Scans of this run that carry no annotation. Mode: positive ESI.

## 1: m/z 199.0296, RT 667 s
{"mz": [55.9353,74.0972,78.9977,97.0082,100.0759,106.9925,120.0241,125.0029,128.9511,130.0081,135.9457,146.9615,148.0185,158.0032,158.9616,176.0138], "height": [0.182,0.404,0.110,0.386,0.090,0.534,0.046,1.000,0.155,0.122,0.061,0.077,0.151,0.589,0.075,0.253]}

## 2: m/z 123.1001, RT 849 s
{"mz": [81.0707,83.0611,96.9763,123.1002], "height": [0.012,0.029,0.006,1.000]}

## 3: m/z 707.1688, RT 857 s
{"mz": [60.0816,69.0013,85.0760,86.0970,91.0581,125.0005,184.0740,319.3584,515.9470,645.5833,670.2875,707.1688], "height": [0.061,0.080,0.056,0.090,0.071,0.063,0.145,0.053,0.061,0.059,0.061,1.000]}

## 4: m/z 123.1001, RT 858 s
{"mz": [83.0612,105.9461,123.1004], "height": [0.027,0.007,1.000]}

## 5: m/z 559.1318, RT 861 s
{"mz": [55.9751,63.9937,77.9090,144.0488,176.8735,191.9274,228.0841,348.0125,559.1317], "height": [0.036,0.036,0.039,0.037,0.037,0.045,0.040,0.040,1.000]}

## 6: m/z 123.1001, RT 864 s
{"mz": [81.0704,82.0659,83.0612,123.1003], "height": [0.008,0.010,0.022,1.000]}

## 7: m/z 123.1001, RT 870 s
{"mz": [79.0551,80.0582,82.0535,83.0612,108.0689,123.1002], "height": [0.008,0.008,0.015,0.013,0.008,1.000]}

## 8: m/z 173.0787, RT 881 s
{"mz": [58.0660,86.0970,100.1127,102.0557,114.8902,118.0655,132.0815,145.0973,173.0786], "height": [0.112,0.158,0.086,0.069,0.059,0.105,0.141,0.166,1.000]}

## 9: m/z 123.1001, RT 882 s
{"mz": [81.0705,82.0533,82.0665,83.0612,123.1003], "height": [0.007,0.011,0.007,0.026,1.000]}

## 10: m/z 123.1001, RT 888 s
{"mz": [68.0413,78.9080,82.0530,82.0658,83.0608,123.1001], "height": [0.006,0.007,0.011,0.011,0.021,1.000]}

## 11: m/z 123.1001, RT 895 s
{"mz": [82.0532,82.0658,83.0611,108.0766,123.1003], "height": [0.019,0.007,0.028,0.006,1.000]}

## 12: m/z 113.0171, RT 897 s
{"mz": [58.0660,83.0611,107.0849], "height": [1.000,0.462,0.274]}

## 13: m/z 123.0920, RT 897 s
{"mz": [66.9317,67.0429,80.0584,82.0533,82.0659,83.0612,85.0940,123.0921], "height": [0.020,0.022,0.030,0.065,0.029,0.072,0.021,1.000]}

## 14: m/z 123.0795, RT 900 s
{"mz": [80.0583,82.0533,83.0612,108.0767], "height": [0.380,0.955,1.000,0.283]}

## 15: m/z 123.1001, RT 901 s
{"mz": [82.0658,83.0610,108.0766,114.9170,123.1002], "height": [0.011,0.020,0.007,0.005,1.000]}

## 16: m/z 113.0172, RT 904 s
{"mz": [58.0659,83.0611,83.9980,85.0764], "height": [1.000,0.930,0.553,0.505]}

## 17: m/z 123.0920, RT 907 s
{"mz": [80.0582,82.0533,83.0612,115.0109,123.0921], "height": [0.035,0.057,0.043,0.023,1.000]}

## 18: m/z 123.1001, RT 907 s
{"mz": [80.0583,82.0533,83.0610,123.1002], "height": [0.007,0.108,0.018,1.000]}

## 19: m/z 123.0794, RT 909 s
{"mz": [62.9322,68.0167,78.0180,82.0534,82.0655,83.0612,108.0767], "height": [0.581,0.598,0.603,1.000,0.722,0.637,0.743]}

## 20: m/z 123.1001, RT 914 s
{"mz": [80.0581,82.0533,82.0660,83.0610,123.1002], "height": [0.007,0.074,0.009,0.023,1.000]}

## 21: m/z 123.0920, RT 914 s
{"mz": [82.0532,82.0658,83.0611,123.0920], "height": [0.184,0.027,0.098,1.000]}

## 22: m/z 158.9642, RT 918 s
{"mz": [58.0659,72.0451,72.0813,90.9773], "height": [0.044,0.086,0.045,1.000]}

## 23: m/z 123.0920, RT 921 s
{"mz": [82.0531,82.0658,83.0611,123.0921], "height": [0.055,0.028,0.073,1.000]}

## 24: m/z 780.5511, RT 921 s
{"mz": [55.0551,56.0503,57.0708,67.0550,69.0708,71.0739,71.0862,81.0706,85.1019,86.0971,93.0707,95.0862,109.1016,123.1173,146.9819,184.0733,575.5067,780.5507], "height": [0.138,0.097,0.326,0.368,0.134,0.191,0.155,0.320,0.079,1.000,0.055,0.239,0.070,0.066,0.968,0.118,0.056,0.613]}

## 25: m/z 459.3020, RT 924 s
{"mz": [57.0707,68.9441,85.9160,95.0495,141.0104,235.0524,291.1143,347.1766,403.2388,459.3018], "height": [1.000,0.080,0.045,0.309,0.078,0.658,0.490,0.380,0.351,0.513]}

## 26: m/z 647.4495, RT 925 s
{"mz": [127.9808,164.9208,249.1100,419.4028,441.7561,647.4488], "height": [0.034,0.103,0.249,0.034,0.036,1.000]}

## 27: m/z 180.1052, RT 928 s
{"mz": [57.9357,60.0816,67.9649,96.9957,116.9723,120.0114,139.9879,177.8842,180.1051], "height": [0.022,0.346,0.014,0.320,0.094,0.066,0.066,0.014,1.000]}

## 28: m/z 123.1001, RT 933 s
{"mz": [53.0392,56.0335,65.0668,82.0658,83.0610,120.1283,123.1003], "height": [0.009,0.007,0.008,0.010,0.012,0.007,1.000]}

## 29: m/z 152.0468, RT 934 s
{"mz": [78.9995,88.0048,97.0100,100.0146,111.0205,115.9643,116.9724,133.9746,138.9799], "height": [0.111,1.000,0.096,0.093,0.893,0.455,0.062,0.170,0.099]}

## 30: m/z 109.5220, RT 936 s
{"mz": [50.6924,59.5323,62.2819,68.0504], "height": [0.908,1.000,0.917,0.870]}

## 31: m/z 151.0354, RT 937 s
{"mz": [77.9994,78.9994,87.0047,88.0049,97.0101,98.0141,100.0248,110.0205,111.0206,112.9671,113.9640,115.9644,116.9722,128.0195,131.9743,133.9748,138.9802,139.9878], "height": [0.055,0.078,0.333,0.896,0.425,0.054,0.061,0.168,1.000,0.084,0.562,0.998,0.179,0.109,0.168,0.319,0.255,0.070]}

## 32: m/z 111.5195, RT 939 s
{"mz": [57.9356,58.9335,83.0865,88.0047,100.0115,107.0617], "height": [0.867,0.398,0.336,1.000,0.548,0.265]}

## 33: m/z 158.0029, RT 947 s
{"mz": [55.9352,72.9379,76.9337,78.9977,97.0081,106.9924,112.1124,117.9599,120.0237,125.0027,128.9510,130.0081,135.9452,146.9615,148.0184], "height": [0.469,0.080,0.042,0.175,0.670,0.537,0.047,0.048,0.072,1.000,0.116,0.094,0.050,0.071,0.116]}

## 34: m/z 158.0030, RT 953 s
{"mz": [55.9353,72.9379,76.9337,78.9977,88.9689,90.9483,97.0082,106.9924,120.0239,125.0028,128.9511,130.0082,135.9456,146.9615,148.0186,153.9560], "height": [0.610,0.115,0.043,0.182,0.042,0.056,0.608,0.466,0.058,1.000,0.149,0.067,0.096,0.076,0.104,0.051]}

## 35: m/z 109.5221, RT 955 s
{"mz": [50.0594,69.5500,72.3780,72.9380,75.3015,87.0049], "height": [0.230,0.260,0.249,1.000,0.250,0.521]}

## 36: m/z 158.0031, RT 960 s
{"mz": [55.9353,72.9379,78.9978,88.9690,90.9484,97.0082,106.9924,107.9510,125.0028,125.9615,128.9511,135.9455,146.9614,148.0180,153.9560], "height": [0.842,0.148,0.166,0.062,0.087,0.625,0.518,0.062,1.000,0.073,0.252,0.123,0.159,0.061,0.085]}

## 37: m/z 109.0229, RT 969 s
{"mz": [53.9398,55.9352,67.0551,70.9425,71.9408,72.9379,77.9993,86.0072,87.0047,88.9528,90.9482,95.0122,96.0099,106.9639], "height": [0.052,0.189,0.068,0.179,0.092,0.660,0.076,0.315,1.000,0.118,0.334,0.044,0.115,0.041]}

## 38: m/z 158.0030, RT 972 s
{"mz": [55.9353,72.9379,78.9977,88.9691,90.9482,97.0081,106.9924,107.9509,111.9688,125.0027,125.9613,128.9509,135.9456,146.9612,153.9560], "height": [0.894,0.161,0.177,0.059,0.104,0.636,0.489,0.054,0.042,1.000,0.063,0.244,0.123,0.135,0.097]}

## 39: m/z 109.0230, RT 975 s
{"mz": [55.9353,67.0551,70.9425,71.9298,71.9408,72.9379,86.0071,87.0047,88.9531,90.9483,96.0099], "height": [0.222,0.100,0.240,0.065,0.056,0.714,0.397,1.000,0.114,0.338,0.152]}

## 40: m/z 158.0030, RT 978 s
{"mz": [55.9353,70.9426,72.9379,78.9977,88.9690,90.9483,97.0082,106.9924,107.9508,111.9688,125.0028,125.9613,128.9510,135.9454,146.9614,153.9561], "height": [0.869,0.044,0.136,0.176,0.064,0.086,0.631,0.447,0.053,0.058,1.000,0.049,0.242,0.125,0.149,0.086]}

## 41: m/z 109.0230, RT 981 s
{"mz": [53.9399,55.9353,67.0551,70.9425,71.9300,71.9410,72.9379,77.9994,86.0070,87.0047,88.9529,90.9483,95.0125,96.0100], "height": [0.045,0.150,0.073,0.219,0.051,0.059,0.572,0.089,0.301,1.000,0.098,0.306,0.069,0.091]}

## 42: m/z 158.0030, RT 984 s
{"mz": [55.9353,70.9425,72.9380,78.9978,88.9691,90.9485,97.0082,106.9925,107.9510,111.9689,125.0029,125.9615,128.9510,129.9792,135.9456,146.9617,153.9563], "height": [0.737,0.052,0.118,0.140,0.057,0.072,0.638,0.470,0.052,0.092,1.000,0.048,0.218,0.040,0.123,0.150,0.077]}

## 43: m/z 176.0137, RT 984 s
{"mz": [55.9353,72.9379,78.9978,88.9689,90.9483,97.0082,102.0556,106.9924,107.9509,125.0028,125.9612,128.9509,135.9457,146.9615,153.9559,158.0030,158.9615,176.0129], "height": [0.575,0.098,0.129,0.111,0.086,0.445,0.045,0.515,0.066,1.000,0.073,0.371,0.160,0.239,0.114,0.268,0.062,0.133]}

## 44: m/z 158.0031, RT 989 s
{"mz": [55.9353,70.9426,72.9379,78.9978,88.9690,90.9485,97.0082,106.9924,107.9507,111.9687,125.0028,125.9614,128.9510,129.9791,135.9455,146.9613,153.9559], "height": [0.810,0.070,0.146,0.187,0.040,0.078,0.628,0.514,0.048,0.096,1.000,0.061,0.198,0.040,0.130,0.134,0.076]}

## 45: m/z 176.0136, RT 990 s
{"mz": [55.9353,72.9380,78.9978,88.9690,90.9482,97.0082,102.0555,106.9924,107.9509,125.0028,125.9612,128.9510,135.9456,146.9615,153.9561,158.0029,158.9612,176.0132], "height": [0.596,0.100,0.121,0.090,0.090,0.459,0.050,0.474,0.062,1.000,0.065,0.312,0.155,0.207,0.103,0.271,0.065,0.105]}

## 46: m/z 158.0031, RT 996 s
{"mz": [54.9478,55.9353,70.9426,72.9379,78.9978,88.9691,90.9483,97.0082,106.9925,111.9688,125.0029,125.9616,128.9511,129.9794,135.9456,146.9615,153.9563], "height": [0.046,0.787,0.067,0.121,0.174,0.061,0.087,0.654,0.503,0.123,1.000,0.061,0.240,0.060,0.128,0.133,0.089]}

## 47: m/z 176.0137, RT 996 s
{"mz": [55.9353,72.9379,78.9977,88.9692,90.9483,97.0082,102.0554,106.9924,107.9507,125.0028,125.9611,128.9510,135.9454,146.9614,153.9561,158.0030,158.9613,176.0135], "height": [0.541,0.073,0.092,0.082,0.064,0.470,0.050,0.498,0.053,1.000,0.065,0.362,0.165,0.257,0.086,0.229,0.046,0.102]}

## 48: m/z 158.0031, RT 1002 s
{"mz": [54.9478,55.9353,70.9425,72.9380,78.9978,88.9529,88.9690,90.9484,97.0082,106.9924,111.9688,125.0028,125.9613,128.9510,129.9790,135.9453,146.9617,153.9556], "height": [0.045,0.654,0.074,0.118,0.185,0.044,0.055,0.050,0.608,0.449,0.115,1.000,0.057,0.180,0.047,0.090,0.093,0.060]}

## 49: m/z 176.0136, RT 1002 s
{"mz": [55.9353,72.9379,78.9977,88.9691,90.9484,97.0082,102.0555,106.9924,107.9510,125.0028,125.9612,128.9510,135.9453,146.9615,153.9559,158.0030,158.9616,176.0136], "height": [0.584,0.070,0.099,0.102,0.051,0.485,0.045,0.492,0.066,1.000,0.083,0.366,0.170,0.264,0.109,0.292,0.079,0.136]}

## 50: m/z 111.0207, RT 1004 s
{"mz": [55.0425,55.0551,56.9656,57.9357,72.9377,83.0498,88.0050,97.0104], "height": [0.272,1.000,0.767,0.645,0.586,0.621,0.606,0.477]}

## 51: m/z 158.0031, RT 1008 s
{"mz": [53.0394,54.9478,55.9353,70.9426,72.9379,78.9977,90.9483,97.0082,106.9924,107.9512,111.9688,125.0028,125.9611,128.9509,135.9456,146.9613,153.9562], "height": [0.041,0.062,0.691,0.066,0.123,0.160,0.066,0.665,0.526,0.047,0.126,1.000,0.051,0.201,0.105,0.137,0.070]}

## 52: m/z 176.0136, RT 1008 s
{"mz": [55.9353,72.9380,78.9978,88.9691,90.9484,97.0082,102.0556,106.9924,107.9507,125.0028,125.9614,128.9510,135.9454,146.9615,153.9559,158.0031,158.9614,176.0138], "height": [0.560,0.096,0.089,0.119,0.083,0.438,0.041,0.514,0.069,1.000,0.075,0.335,0.159,0.236,0.102,0.231,0.061,0.099]}

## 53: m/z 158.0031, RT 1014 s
{"mz": [55.9353,70.9426,72.9379,78.9977,88.9694,90.9483,97.0082,106.9925,111.9689,125.0028,125.9614,128.9509,129.9789,135.9456,146.9616,153.9559], "height": [0.630,0.083,0.118,0.158,0.043,0.048,0.603,0.480,0.128,1.000,0.040,0.175,0.056,0.083,0.097,0.049]}

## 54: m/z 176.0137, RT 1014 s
{"mz": [55.9353,72.9380,78.9978,88.9692,90.9483,97.0082,106.9925,125.0028,125.9611,128.9510,135.9455,146.9615,153.9559,158.0031,158.9614,176.0137], "height": [0.558,0.097,0.120,0.094,0.052,0.485,0.499,1.000,0.053,0.338,0.154,0.234,0.113,0.234,0.078,0.119]}

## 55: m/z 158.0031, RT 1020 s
{"mz": [53.0394,54.9478,55.9353,70.9425,72.9378,78.9977,88.9531,90.9481,97.0082,106.9924,111.9688,125.0028,128.9509,129.9793,135.9454,146.9613,153.9558], "height": [0.040,0.062,0.562,0.096,0.087,0.168,0.046,0.051,0.609,0.503,0.149,1.000,0.141,0.050,0.076,0.117,0.062]}

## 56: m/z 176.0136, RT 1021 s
{"mz": [55.9352,72.9379,78.9978,88.9690,90.9482,97.0082,106.9924,107.9509,125.0027,125.9611,128.9510,135.9456,146.9614,153.9559,158.0030,158.9615,176.0135], "height": [0.646,0.093,0.110,0.082,0.057,0.475,0.499,0.064,1.000,0.060,0.343,0.133,0.214,0.103,0.261,0.061,0.110]}

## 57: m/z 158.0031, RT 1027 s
{"mz": [53.0394,54.9478,55.9353,70.9426,72.9379,78.9977,90.9484,97.0082,106.9925,111.9688,125.0028,128.9511,129.9790,135.9457,146.9613,153.9560], "height": [0.040,0.069,0.561,0.084,0.102,0.170,0.054,0.642,0.479,0.148,1.000,0.137,0.061,0.084,0.104,0.063]}

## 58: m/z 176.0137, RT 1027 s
{"mz": [55.9353,72.9378,78.9978,88.9691,90.9482,97.0082,102.0556,106.9924,107.9511,125.0028,125.9613,128.9510,135.9455,146.9615,153.9560,158.0030,158.9612,176.0133], "height": [0.553,0.087,0.098,0.087,0.062,0.429,0.045,0.463,0.062,1.000,0.087,0.352,0.153,0.239,0.100,0.233,0.062,0.121]}

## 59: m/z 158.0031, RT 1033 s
{"mz": [53.0394,54.9478,55.9353,70.9426,72.9379,78.9977,88.9529,90.9482,97.0081,106.9924,111.9687,125.0027,125.9609,128.9509,129.9792,135.9455,146.9615,153.9560], "height": [0.043,0.052,0.586,0.106,0.105,0.139,0.056,0.058,0.621,0.469,0.145,1.000,0.053,0.158,0.070,0.082,0.098,0.052]}

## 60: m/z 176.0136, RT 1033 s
{"mz": [55.9353,72.9379,78.9978,88.9690,90.9481,97.0081,102.0558,106.9924,107.9510,125.0028,125.9615,128.9510,135.9454,146.9613,153.9559,158.0029,158.9619,176.0137], "height": [0.562,0.102,0.117,0.092,0.066,0.472,0.047,0.494,0.064,1.000,0.058,0.337,0.210,0.223,0.113,0.239,0.047,0.107]}

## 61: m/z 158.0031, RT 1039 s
{"mz": [53.0395,54.9477,55.9353,70.9426,72.9379,78.9978,88.9531,90.9485,97.0082,106.9924,111.9689,125.0029,125.9613,128.9511,129.9790,135.9455,146.9618,153.9563], "height": [0.059,0.055,0.553,0.108,0.096,0.152,0.056,0.059,0.625,0.490,0.173,1.000,0.050,0.167,0.060,0.090,0.098,0.044]}

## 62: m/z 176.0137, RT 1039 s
{"mz": [55.9353,72.9379,78.9978,88.9691,90.9483,97.0082,106.9924,107.9513,125.0028,125.9614,128.9510,135.9456,146.9614,153.9563,158.0030,158.9617,176.0135], "height": [0.560,0.074,0.125,0.094,0.080,0.448,0.460,0.060,1.000,0.080,0.323,0.156,0.203,0.100,0.237,0.083,0.096]}

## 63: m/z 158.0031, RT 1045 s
{"mz": [53.0394,54.9477,55.9353,70.9426,72.9380,78.9977,88.9690,90.9483,97.0082,106.9924,111.9687,125.0028,125.9613,128.9509,129.9792,135.9455,146.9613,153.9561], "height": [0.044,0.064,0.518,0.108,0.084,0.140,0.049,0.052,0.620,0.484,0.163,1.000,0.047,0.145,0.066,0.078,0.114,0.050]}

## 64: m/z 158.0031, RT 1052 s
{"mz": [53.0394,54.9478,55.9353,70.9426,72.9379,78.9978,88.9531,90.9484,97.0082,106.9924,111.9687,125.0028,128.9510,129.9791,135.9458,146.9615,153.9556], "height": [0.041,0.078,0.581,0.118,0.102,0.152,0.054,0.057,0.639,0.471,0.186,1.000,0.149,0.067,0.076,0.109,0.056]}

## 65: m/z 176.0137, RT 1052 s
{"mz": [55.9353,70.9585,72.9379,78.9978,88.9692,90.9484,97.0082,106.9924,107.9511,125.0028,125.9613,128.9510,135.9455,146.9615,153.9557,158.0031,158.9616,176.0136], "height": [0.531,0.043,0.078,0.099,0.092,0.062,0.447,0.481,0.049,1.000,0.061,0.312,0.157,0.207,0.084,0.281,0.040,0.120]}

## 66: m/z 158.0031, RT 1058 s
{"mz": [53.0395,54.9478,55.9353,70.9426,72.9378,78.9978,88.9530,90.9484,97.0082,106.9924,111.9688,125.0028,125.9615,128.9509,129.9793,135.9456,146.9614,153.9560], "height": [0.052,0.044,0.484,0.101,0.083,0.146,0.040,0.052,0.594,0.427,0.151,1.000,0.042,0.130,0.069,0.078,0.096,0.058]}

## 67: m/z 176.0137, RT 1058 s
{"mz": [55.9353,72.9378,78.9978,88.9692,90.9485,97.0082,102.0554,106.9924,107.9510,125.0028,125.9614,128.9511,135.9457,146.9614,153.9561,158.0030,158.9618,176.0143], "height": [0.529,0.093,0.099,0.105,0.079,0.453,0.046,0.463,0.050,1.000,0.070,0.311,0.176,0.217,0.105,0.242,0.059,0.104]}

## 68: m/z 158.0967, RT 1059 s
{"mz": [54.9478,55.9353,70.9425,72.9379,78.9977,90.9484,97.0082,106.9924,107.9510,111.9689,125.0028,125.9610,128.9510,129.9792,135.9455,146.9616,153.9562,158.0966], "height": [0.056,0.742,0.102,0.111,0.147,0.075,0.622,0.455,0.053,0.144,1.000,0.057,0.187,0.063,0.119,0.143,0.066,0.323]}

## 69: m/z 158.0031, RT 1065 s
{"mz": [53.0395,54.9478,55.9353,70.9425,72.9379,78.9977,88.9530,90.9483,97.0081,106.9924,111.9687,125.0028,128.9510,129.9792,135.9454,146.9615,153.9562], "height": [0.045,0.063,0.536,0.109,0.085,0.142,0.045,0.046,0.597,0.403,0.182,1.000,0.156,0.079,0.084,0.089,0.059]}

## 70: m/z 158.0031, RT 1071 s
{"mz": [53.0394,54.9477,55.9353,70.9427,72.9378,78.9977,88.9529,90.9485,97.0082,106.9924,111.9688,125.0028,128.9510,129.9792,135.9454,146.9614,153.9561], "height": [0.046,0.058,0.471,0.087,0.082,0.141,0.063,0.050,0.663,0.481,0.146,1.000,0.122,0.067,0.100,0.095,0.049]}

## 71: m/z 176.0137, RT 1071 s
{"mz": [55.9353,72.9379,78.9978,88.9691,90.9482,97.0081,106.9924,107.9508,125.0028,125.9614,128.9510,135.9455,146.9614,153.9560,158.0030,158.9612,176.0135], "height": [0.589,0.093,0.120,0.095,0.059,0.457,0.556,0.064,1.000,0.070,0.340,0.156,0.216,0.120,0.298,0.056,0.142]}

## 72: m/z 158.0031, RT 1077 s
{"mz": [53.0394,54.9476,55.9353,70.9426,72.9380,78.9977,88.9528,88.9690,90.9484,97.0082,106.9924,111.9687,125.0028,128.9510,129.9790,135.9455,146.9613,153.9558], "height": [0.059,0.042,0.487,0.102,0.086,0.172,0.046,0.048,0.059,0.704,0.504,0.145,1.000,0.129,0.057,0.060,0.096,0.055]}

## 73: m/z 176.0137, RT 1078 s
{"mz": [55.9353,72.9380,78.9978,88.9690,90.9481,97.0082,106.9924,107.9510,125.0028,125.9615,128.9510,135.9455,146.9612,153.9561,158.0030,158.9617,176.0137], "height": [0.525,0.065,0.129,0.093,0.085,0.494,0.533,0.048,1.000,0.065,0.313,0.124,0.162,0.083,0.273,0.064,0.130]}

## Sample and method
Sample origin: Mus musculus
Acquired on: Q Exactive
Preparation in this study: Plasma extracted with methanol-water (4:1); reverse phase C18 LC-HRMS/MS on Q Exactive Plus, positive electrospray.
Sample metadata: method: C18 positive, Q Exactive Plus; health: healthy; strain: C57Bl/6j; material: blood plasma; extract: methanol-water (4:1); treatment: prebiotic
Data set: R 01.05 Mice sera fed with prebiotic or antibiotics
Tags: C57Bl/6, Mice, plasma
